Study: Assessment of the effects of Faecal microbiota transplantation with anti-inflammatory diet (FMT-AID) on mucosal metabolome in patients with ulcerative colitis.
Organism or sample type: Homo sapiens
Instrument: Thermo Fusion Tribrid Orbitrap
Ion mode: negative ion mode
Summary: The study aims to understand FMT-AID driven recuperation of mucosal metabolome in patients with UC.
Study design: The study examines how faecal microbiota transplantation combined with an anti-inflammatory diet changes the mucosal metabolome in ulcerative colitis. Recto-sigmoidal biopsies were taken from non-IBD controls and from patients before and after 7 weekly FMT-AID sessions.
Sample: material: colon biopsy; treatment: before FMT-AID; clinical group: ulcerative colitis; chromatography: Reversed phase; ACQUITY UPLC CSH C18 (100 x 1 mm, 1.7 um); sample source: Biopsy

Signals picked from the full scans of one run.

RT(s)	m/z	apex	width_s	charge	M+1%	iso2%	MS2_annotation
8	75.009	8.6e5	16	-	-	-
8	105.019	1.8e5	27	-	-	-	C3H5O4-
12	116.928	1.3e6	9	-	-	-
16	129.936	1.0e5	21	-	-	-
17	173.926	1.4e5	21	-	-	-
21	75.009	7.5e5	23	-	-	-
24	91.004	5.0e6	9	-	-	-
24	116.928	1.8e6	19	-	-	-
26	117.928	2.1e5	23	-	-	-
26	144.923	1.8e5	19	-	-	-
26	160.935	1.1e5	14	-	-	-
28	100.933	2.1e5	19	-	-	-
30	115.921	2.5e5	19	1	5	3
30	275.906	2.4e5	7	-	-	-
30	402.917	1.0e5	5	-	-	-
31	158.978	4.2e6	7	1	3	14
31	226.966	1.6e6	7	1	3	14
31	159.979	5.5e5	7	1	11	-
31	130.983	4.1e5	7	-	-	-
31	227.967	2.0e5	7	-	-	-
31	178.978	1.9e5	7	-	-	-
31	132.923	1.7e5	11	-	-	-
33	378.915	5.6e5	9	-	-	-
33	294.954	4.8e5	5	-	-	-
33	394.889	3.9e5	5	-	-	-
33	310.927	3.9e5	7	-	-	-
35	112.985	1.3e7	9	1	2	1
35	264.935	2.8e6	7	-	-	-
35	280.909	2.2e6	7	-	-	-
35	248.961	1.8e6	7	-	-	-
35	348.896	1.7e6	7	-	-	-
35	332.922	1.4e6	7	-	-	-
35	180.973	1.4e6	7	-	-	-
35	196.947	9.7e5	7	-	-	-
35	316.948	5.5e5	7	-	-	-
35	142.996	1.8e5	7	-	-	-
37	128.959	6.6e6	7	-	-	-
37	130.957	5.1e5	5	-	-	-
37	298.881	1.6e5	5	-	-	-
39	225.062	6.2e6	9	1	8	-
39	104.035	2.2e6	5	-	-	-
39	154.062	1.3e6	5	-	-	-	histidine, C6H9N3O2 [M-H]-
39	173.104	1.2e6	7	-	-	-	C6H13N4O2-
40	145.062	8.4e6	5	1	5	-
40	140.012	4.2e6	7	1	2	-
40	118.051	2.5e6	5	-	-	-	C4H9NO3 [M-H]-
40	228.064	1.6e6	7	1	5	-	C6H15NO6P-
40	131.046	9.4e5	7	-	-	-
40	307.074	6.9e5	5	-	-	-
40	325.125	6.0e5	5	-	-	-
40	265.027	4.9e5	5	-	-	-
40	168.043	4.9e5	9	-	-	-
40	284.099	4.4e5	5	-	-	-
40	281.031	4.0e5	7	-	-	-
40	127.051	3.6e5	5	-	-	-
40	239.017	3.5e5	7	-	-	-
40	323.078	3.4e5	5	-	-	-
40	79.957	2.9e5	7	-	-	-
40	74.025	2.5e5	7	-	-	-
40	125.007	2.2e5	7	-	-	-
40	124.022	1.5e5	7	-	-	-
42	146.046	9.3e7	5	1	5	1	C5H8NO4-
42	132.030	3.9e7	5	1	5	1	C4H7NO4 [M-H]-
42	124.007	2.1e7	7	1	3	6	C2H7NO3S [M-H]-
42	128.035	5.1e6	7	1	5	-
42	105.017	3.3e6	7	-	-	-
42	177.019	2.9e6	5	-	-	-
42	102.056	2.5e6	5	-	-	-
42	174.024	2.2e6	7	1	21	91
42	292.070	1.8e6	5	-	-	-
42	249.022	1.8e6	7	-	-	-	C4H13N2O6S2-
42	216.038	1.7e6	5	-	-	-
42	104.021	1.6e6	5	-	-	-
42	336.077	1.4e6	5	-	-	-
42	179.056	1.1e6	11	1	8	-
42	88.040	1.0e6	11	-	-	-
42	173.028	8.4e5	7	-	-	-
42	380.084	7.9e5	5	-	-	-
42	202.079	7.0e5	9	1	18	-
42	150.026	6.6e5	5	-	-	-
42	259.060	6.2e5	5	-	-	-
42	115.004	6.0e5	7	-	-	-
42	367.105	4.7e5	5	-	-	-
42	217.049	4.4e5	5	-	-	-
42	319.062	4.1e5	7	-	-	-
42	320.075	3.8e5	7	-	-	-
42	304.071	3.7e5	7	-	-	-
42	291.074	3.5e5	5	-	-	-
42	131.013	3.4e5	5	-	-	-
42	192.035	3.2e5	9	-	-	-
42	147.043	3.2e5	5	-	-	-
42	144.047	3.1e5	7	-	-	-
42	189.019	2.7e5	5	-	-	-
42	362.073	2.7e5	7	-	-	-
42	363.069	2.4e5	5	-	-	-
42	114.020	2.4e5	7	-	-	-
42	149.024	2.2e5	11	-	-	-
42	188.023	1.6e5	5	-	-	-
42	251.087	1.4e5	7	-	-	-
42	119.035	1.4e5	12	-	-	-
42	113.024	1.4e5	9	-	-	-
42	173.539	1.4e5	7	-	-	-
42	133.012	1.3e5	9	-	-	-
42	133.027	1.3e5	7	-	-	-
42	71.014	1.2e5	9	-	-	-
42	204.942	1.1e5	7	-	-	-
42	299.104	1.0e5	9	-	-	-
42	131.082	1.0e5	12	-	-	-
44	96.969	5.6e6	7	-	-	-	H2O4P-
44	140.994	1.4e6	9	1	17	33
44	140.976	1.2e6	9	-	-	-
44	205.051	1.2e6	9	1	6	-
44	221.984	9.1e5	7	-	-	-
44	285.019	9.1e5	7	-	-	-
44	139.997	7.0e5	9	-	-	-
44	384.037	6.9e5	7	-	-	-
44	160.935	5.6e5	9	-	-	-
44	237.989	5.0e5	7	-	-	-
44	107.016	5.0e5	12	-	-	-
44	249.058	4.8e5	7	-	-	-
44	318.065	4.1e5	7	-	-	-
44	174.088	3.7e5	7	-	-	-
44	248.061	3.4e5	7	-	-	-
44	139.980	2.6e5	7	-	-	-
44	124.982	2.4e5	7	-	-	-
44	284.023	2.3e5	5	-	-	-
44	323.041	2.2e5	7	-	-	-
44	280.036	2.2e5	7	-	-	-
44	243.039	2.2e5	7	-	-	-
44	289.116	1.7e5	7	-	-	-
44	400.042	1.6e5	7	-	-	-
44	216.020	1.5e5	7	-	-	-
44	159.939	1.4e5	9	-	-	-
44	243.026	1.4e5	5	-	-	-
44	272.065	1.3e5	7	-	-	-
46	215.033	5.1e6	7	-	-	-
46	80.975	1.9e6	7	-	-	-
46	244.023	1.7e6	7	-	-	-	C5H11NO8P-
46	217.030	1.7e6	7	1	13	-
46	204.054	9.0e5	7	-	-	-
46	195.051	8.3e5	7	-	-	-
46	277.033	6.1e5	9	-	-	-
46	230.007	4.6e5	7	-	-	-
46	217.016	4.3e5	7	-	-	-
46	445.053	3.5e5	7	-	-	-
46	245.044	3.2e5	11	-	-	-
46	161.044	3.1e5	11	-	-	-
46	101.024	1.9e5	18	-	-	-
46	233.078	1.7e5	7	-	-	-
46	392.060	1.7e5	9	-	-	-
46	397.080	1.5e5	5	-	-	-
46	193.035	1.4e5	11	-	-	-
46	161.026	1.1e5	9	-	-	-
46	247.057	1.0e5	9	-	-	-
47	147.030	2.6e6	16	1	6	-	C5H7O5-
47	129.019	1.7e6	11	1	5	-	C5H5O4-
47	256.060	1.5e6	7	1	7	30	C8H15ClNO6-
47	135.030	1.2e6	7	-	-	-
47	377.086	9.2e5	7	1	11	-
47	130.062	7.1e5	5	-	-	-
47	439.086	5.5e5	7	-	-	-	C12H24O15P-
47	165.040	4.4e5	12	-	-	-
47	185.022	3.8e5	7	-	-	-
47	267.072	3.7e5	12	-	-	-
47	203.067	3.5e5	7	-	-	-
47	309.064	2.7e5	7	-	-	-
47	406.076	2.7e5	16	-	-	-
47	364.985	2.1e5	7	-	-	-
47	111.009	2.1e5	16	-	-	-
47	387.115	2.0e5	7	-	-	-
47	253.050	1.9e5	19	-	-	-
47	301.044	1.3e5	7	-	-	-
47	85.029	1.2e5	18	-	-	-
47	96.987	1.1e5	19	-	-	-
47	266.088	1.0e5	7	-	-	-
49	197.808	1.2e7	7	-	-	-
49	195.811	9.9e6	7	-	-	-
49	96.969	7.5e6	11	-	-	-	H2O4P-
49	199.805	5.9e6	7	-	-	-
49	132.946	1.4e6	7	-	-	-
49	201.802	1.2e6	7	-	-	-
49	162.839	7.7e5	7	-	-	-
49	160.842	7.5e5	7	-	-	-
49	193.816	6.2e5	7	-	-	-
49	368.059	4.2e5	7	-	-	-
49	318.060	3.3e5	9	-	-	-
49	201.035	2.4e5	5	-	-	-
49	164.836	2.4e5	7	-	-	-
49	209.067	1.5e5	9	-	-	-
51	191.020	3.5e6	18	1	7	1	C6H7O7-
51	209.030	1.8e6	18	1	6	2	C6H9O8-
51	173.040	1.5e6	5	1	5	-
51	308.099	7.7e5	16	1	11	-	C11H18NO9-
51	181.072	7.4e5	9	-	-	-
51	142.975	6.0e5	21	-	-	-
51	425.081	5.9e5	5	1	11	-
51	539.139	3.9e5	5	-	-	-
51	601.139	3.8e5	7	1	20	-
51	132.012	3.5e5	10	-	-	-
51	274.105	2.7e5	7	-	-	-
51	419.068	2.5e5	9	1	11	-
51	172.046	2.5e5	5	-	-	-
51	523.058	2.2e5	5	-	-	-
51	333.059	2.0e5	23	-	-	-
51	163.025	1.9e5	12	-	-	-
51	105.019	1.6e5	10	-	-	-
51	229.989	1.4e5	5	-	-	-
51	241.012	1.4e5	12	-	-	-
51	99.009	1.2e5	23	-	-	-
51	541.136	1.1e5	5	-	-	-
53	259.023	1.3e7	30	1	7	2
53	96.969	7.8e6	9	-	-	-	H2O4P-
53	289.033	1.1e6	30	1	7	-	C7H14O10P-
53	307.007	1.0e6	12	1	6	3	C6H12O12P-
53	288.997	1.0e6	12	1	7	2	C6H10O11P-
53	469.060	3.6e5	14	1	13	-	C12H22O17P-
53	427.054	3.4e5	11	-	-	-
53	451.050	3.3e5	14	1	12	-	C12H20O16P-
53	409.043	2.8e5	11	1	14	-
53	401.057	2.7e5	9	1	15	-
53	413.033	2.5e5	12	1	12	-
53	273.002	1.8e5	9	-	-	-
53	291.012	1.7e5	9	-	-	-
53	383.047	1.7e5	11	-	-	-
53	361.018	1.2e5	9	-	-	-
53	568.129	1.1e5	14	1	15	-
54	356.999	5.4e6	18	1	7	2	C6H15O13P2-
54	194.947	4.9e6	16	-	-	-
54	134.895	2.0e6	11	-	-	-
54	176.936	1.9e6	16	-	-	-
54	292.924	1.3e6	14	-	-	-
54	78.959	1.1e6	33	-	-	-
54	454.976	7.6e5	14	1	7	3
54	136.892	6.0e5	14	-	-	-
54	168.991	5.0e5	33	-	-	-
54	266.968	3.9e5	16	-	-	-	C3H9O10P2-
54	135.895	2.4e5	12	-	-	-
54	100.933	1.9e5	12	-	-	-
54	180.900	1.9e5	12	-	-	-
54	115.921	1.8e5	12	-	-	-
54	144.923	1.8e5	12	-	-	-
56	96.969	7.8e6	16	-	-	-	H2O4P-
56	132.946	1.9e6	14	-	-	-
56	519.052	1.2e6	14	1	12	4
56	178.952	7.3e5	21	-	-	-
56	134.943	6.1e5	23	-	-	-
56	196.895	4.9e5	12	-	-	-
56	326.989	3.9e5	16	-	-	-	C5H13O12P2-
56	387.010	3.7e5	16	1	9	-	C7H17O14P2-
56	194.937	2.0e5	11	-	-	-
56	276.929	2.0e5	14	-	-	-
56	160.941	1.7e5	21	-	-	-
56	288.988	1.5e5	9	-	-	-
56	152.002	1.2e5	41	-	-	-
56	314.906	1.1e5	14	-	-	-
56	617.030	1.1e5	12	-	-	-
58	229.012	8.4e5	32	1	6	-	C5H10O8P-
58	341.005	3.0e5	26	1	7	-	C6H15O12P2-
58	489.042	2.0e5	12	1	12	-
58	429.021	1.9e5	16	1	10	-
58	549.063	1.8e5	14	1	12	-
58	208.962	1.8e5	25	-	-	-
58	398.026	1.7e5	21	-	-	-
58	297.015	1.5e5	41	-	-	-
58	116.951	1.4e5	30	-	-	-
58	294.999	1.1e5	37	-	-	-
58	132.900	1.0e5	14	-	-	-
60	80.975	2.8e6	16	1	1	-
60	300.049	4.6e5	35	-	-	-
60	393.044	4.2e5	5	1	10	-	C10H18O14P-
60	275.022	4.2e5	5	-	-	-
60	230.991	3.8e5	5	-	-	-
60	333.027	1.0e5	5	-	-	-
61	146.046	6.8e5	7	-	-	-
61	115.004	5.0e5	9	-	-	-
61	134.017	3.4e5	9	-	-	-
61	226.997	2.9e5	7	-	-	-
61	301.043	1.6e5	7	-	-	-
63	197.808	6.0e6	7	-	-	-
63	135.031	4.9e6	5	1	5	-
63	275.089	3.5e6	7	-	-	-	C10H15N2O7-
63	80.975	2.8e6	27	1	1	23
63	128.035	1.2e6	5	-	-	-
63	322.045	9.4e5	7	-	-	-
63	111.020	8.9e5	7	1	4	-
63	171.008	8.6e5	7	1	6	34	C5H4ClN4O-
63	110.985	7.4e5	35	-	-	-
63	373.065	5.5e5	7	-	-	-
63	183.016	4.7e5	9	-	-	-	C5H3N4O4-
63	187.042	2.7e5	5	-	-	-
63	420.022	2.4e5	7	-	-	-
63	90.028	1.6e5	34	-	-	-
63	350.109	1.4e5	7	-	-	-
63	201.054	1.3e5	7	-	-	-
63	233.008	1.2e5	9	-	-	-
65	151.026	2.7e6	7	1	5	-
65	243.062	4.4e5	14	1	11	-
65	249.003	3.5e5	7	-	-	-
65	453.100	1.3e5	11	1	17	-
67	279.039	4.4e6	11	1	10	32
67	341.039	1.3e6	11	1	9	-
67	289.068	2.9e5	12	1	10	-
67	325.044	2.8e5	12	-	-	-
67	503.092	2.4e5	11	1	15	-
67	241.816	1.6e5	23	-	-	-
68	80.975	2.2e6	7	-	-	-
68	197.022	2.9e5	39	1	6	-
68	243.813	1.7e5	23	-	-	-
68	144.923	1.1e5	23	-	-	-
72	197.808	3.6e6	7	-	-	-
72	89.024	2.4e6	9	-	-	-
72	134.895	1.7e6	21	-	-	-
72	199.038	1.1e6	28	1	5	1
72	171.008	1.6e5	9	-	-	-	C5H4ClN4O-
74	215.886	1.1e5	28	-	-	-
75	91.004	2.6e6	12	-	-	-
75	133.014	8.5e5	12	-	-	-
79	91.004	3.1e6	12	-	-	-
79	155.866	1.3e5	28	-	-	-
81	132.946	8.0e5	14	-	-	-
81	154.928	3.0e5	32	-	-	-
81	153.869	2.0e5	28	-	-	-
81	187.001	1.2e5	30	-	-	-
81	259.808	1.1e5	42	-	-	-
83	176.936	4.6e5	11	-	-	-
83	216.929	1.4e5	27	-	-	-
83	257.811	1.2e5	42	-	-	-
84	378.981	1.4e5	44	1	7	-
86	96.969	3.6e6	12	-	-	-	H2O4P-
90	89.024	2.6e6	30	-	-	-	C3H5O3-
90	213.889	1.7e5	28	-	-	-
90	316.981	1.7e5	37	1	6	31
91	91.004	3.8e6	14	-	-	-
91	174.041	6.6e5	16	1	7	-
93	322.045	2.3e5	16	1	10	-
95	91.004	3.7e6	7	-	-	-
95	346.056	1.2e5	18	-	-	-	C10H13N5O7P-
95	105.019	1.1e5	28	-	-	-
97	80.975	1.2e6	7	1	1	-
99	128.035	7.7e5	9	-	-	-	C5H6NO3-
100	164.927	1.4e5	27	-	-	-
100	215.869	1.3e5	23	-	-	-
100	198.808	1.3e5	30	1	7	48
100	272.000	1.0e5	73	-	-	-
102	197.808	5.5e6	39	-	-	-
102	195.811	4.5e6	44	-	-	-
102	199.805	2.6e6	46	1	2	22
102	167.021	6.2e5	11	1	5	-
102	205.840	4.4e5	34	1	3	96
102	92.928	1.8e5	20	-	-	-
102	94.925	1.2e5	23	-	-	-
102	154.898	1.1e5	18	-	-	-
104	193.816	2.7e5	44	-	-	-
109	135.031	2.1e6	11	1	5	-	C5H3N4O-
109	279.908	2.3e5	18	1	6	35
109	171.008	2.1e5	14	-	-	-
109	248.979	1.0e5	16	-	-	-
111	264.074	1.4e5	14	1	9	-
111	209.834	1.4e5	32	-	-	-
113	185.994	4.3e5	14	1	5	33
113	164.012	2.2e5	14	1	7	36
113	221.852	1.4e5	30	1	27	105
113	105.019	1.2e5	18	-	-	-	C3H5O4-
115	288.877	6.4e5	11	1	4	94
115	257.819	2.2e5	30	-	-	-
115	292.871	1.9e5	11	-	-	-
115	226.012	1.6e5	16	1	7	-	C5H9NO7P-
116	128.035	1.3e7	9	1	0	1
116	129.038	7.0e5	16	1	2	-
116	257.078	3.1e5	11	1	10	-	C10H13N2O6-
116	279.060	2.5e5	12	1	10	-	C10H12N2NaO6-
116	255.822	2.3e5	30	-	-	-
118	91.004	4.1e6	11	-	-	-
118	191.020	3.6e6	27	1	7	1	Citric acid, C6H8O7 [M-H]-
118	116.928	1.1e6	28	-	-	-
118	151.026	8.4e5	14	-	-	-
118	111.009	1.7e5	25	1	5	-
118	160.061	1.5e5	16	1	7	-
118	257.993	1.1e5	32	1	8	-
120	196.023	3.8e5	32	1	6	-	C6H7NNaO5-
123	89.024	1.2e6	7	-	-	-	C3H5O3-
123	115.004	6.4e5	7	-	-	-	C4H3O4-
123	289.937	3.8e5	32	1	7	2
125	91.004	4.6e6	12	-	-	-
125	275.018	1.4e5	87	1	6	-	6-phosphogluconic acid, C6H13O10P [M-H]-
127	89.024	1.5e6	11	-	-	-	C3H5O3-
129	151.026	1.9e6	11	-	-	-
129	225.017	2.3e5	14	1	8	-
129	139.016	1.9e5	27	-	-	-	C3H8O4P-
131	117.019	5.9e5	21	1	4	-
132	115.004	8.4e5	20	1	4	-	C4H3O4-
134	89.024	1.3e6	12	-	-	-
134	116.928	1.0e6	9	-	-	-
136	128.035	3.4e6	12	-	-	-	C5H6NO3-
136	152.029	1.9e5	16	1	11	-
136	219.014	1.1e5	16	1	7	-
139	91.003	4.7e6	16	-	-	-
139	124.991	2.5e5	89	-	-	-
139	372.105	2.2e5	32	1	18	-
147	91.003	4.7e6	11	-	-	-
